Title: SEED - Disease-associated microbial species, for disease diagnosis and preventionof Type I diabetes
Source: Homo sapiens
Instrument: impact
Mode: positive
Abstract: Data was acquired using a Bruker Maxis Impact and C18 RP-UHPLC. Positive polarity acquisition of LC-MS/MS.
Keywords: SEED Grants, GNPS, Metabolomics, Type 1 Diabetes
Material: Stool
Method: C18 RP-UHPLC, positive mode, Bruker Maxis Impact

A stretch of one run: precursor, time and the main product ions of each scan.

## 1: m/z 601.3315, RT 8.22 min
vs over 50%: 601.3313 | s 20 to 50%: 315.1081 | m 5 to 20%: 545.2668, 527.2559, 259.0440, 179.0746, 499.2599, 471.1916, 316.1111 | w up to 5%: 528.2588, 501.2748, 546.2703, 443.1949, 177.0354, 500.2642, 472.1960, 445.2101, 427.2007

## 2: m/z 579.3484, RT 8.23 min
vs over 50%: 263.0043 | s 20 to 50%: 180.9961, 235.0091, 244.9938 | m 5 to 20%: 319.0690, 199.0072, 264.0089, 216.9983, 153.0001, 219.0136, 162.9848, 237.0601, 449.2077, 393.1445 | w up to 5%: 291.0727, 375.1339

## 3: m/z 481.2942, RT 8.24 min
vs over 50%: 481.2943 | s 20 to 50%: 479.2774 | m 5 to 20%: 423.2144, 425.2297, 424.2109, 367.1477 | w up to 5%: 426.2330, 423.1489, 463.3332

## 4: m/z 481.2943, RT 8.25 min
vs over 50%: 481.2953 | s 20 to 50%: 479.2766, 423.2134 | m 5 to 20%: 425.2289, 479.3691 | w up to 5%: 424.2181, 426.2324, 367.1426

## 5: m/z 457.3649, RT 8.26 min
vs over 50%: 457.3653 | m 5 to 20%: 199.0322, 455.3369 | w up to 5%: 454.3440

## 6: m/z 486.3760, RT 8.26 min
vs over 50%: 486.3799 | m 5 to 20%: 483.4084, 484.4274, 484.3792, 95.0909 | w up to 5%: 483.3222

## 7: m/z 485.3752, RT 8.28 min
vs over 50%: 485.3739 | w up to 5%: 483.3911, 483.3076, 482.3753, 482.3048, 427.1204

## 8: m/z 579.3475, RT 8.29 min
vs over 50%: 263.0045, 576.4026, 577.4172 | s 20 to 50%: 235.0100, 180.9970, 576.9042, 337.1157 | m 5 to 20%: 576.3177, 575.9012, 264.0043, 319.0688, 216.9993, 577.3325, 267.1624, 532.3506, 162.9840, 261.1157, 244.9917, 366.1508, 246.0029, 198.9989, 338.1212

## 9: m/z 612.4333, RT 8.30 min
vs over 50%: 612.4346 | w up to 5%: 609.4268, 609.9282, 610.4345, 117.0963, 609.3692, 561.2653, 315.1111, 317.1774, 609.8766, 610.3701, 610.9249, 167.0744, 179.0766

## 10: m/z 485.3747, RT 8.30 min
vs over 50%: 485.3699 | m 5 to 20%: 483.3678, 482.4123, 483.3121 | w up to 5%: 443.3306

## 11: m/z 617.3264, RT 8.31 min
vs over 50%: 617.3270, 613.9401 | s 20 to 50%: 540.0240, 614.4453, 315.1083, 615.4560, 269.1452 | m 5 to 20%: 615.3939, 558.0360, 613.4402, 561.2579, 478.0034, 476.0056, 317.1822, 179.0748, 456.0056, 275.0366, 389.1817, 259.0418, 331.1016, 543.2476, 393.9805

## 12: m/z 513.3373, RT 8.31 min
vs over 50%: 513.3386 | m 5 to 20%: 511.3638, 510.3654, 510.8614, 511.4193 | w up to 5%: 309.2869
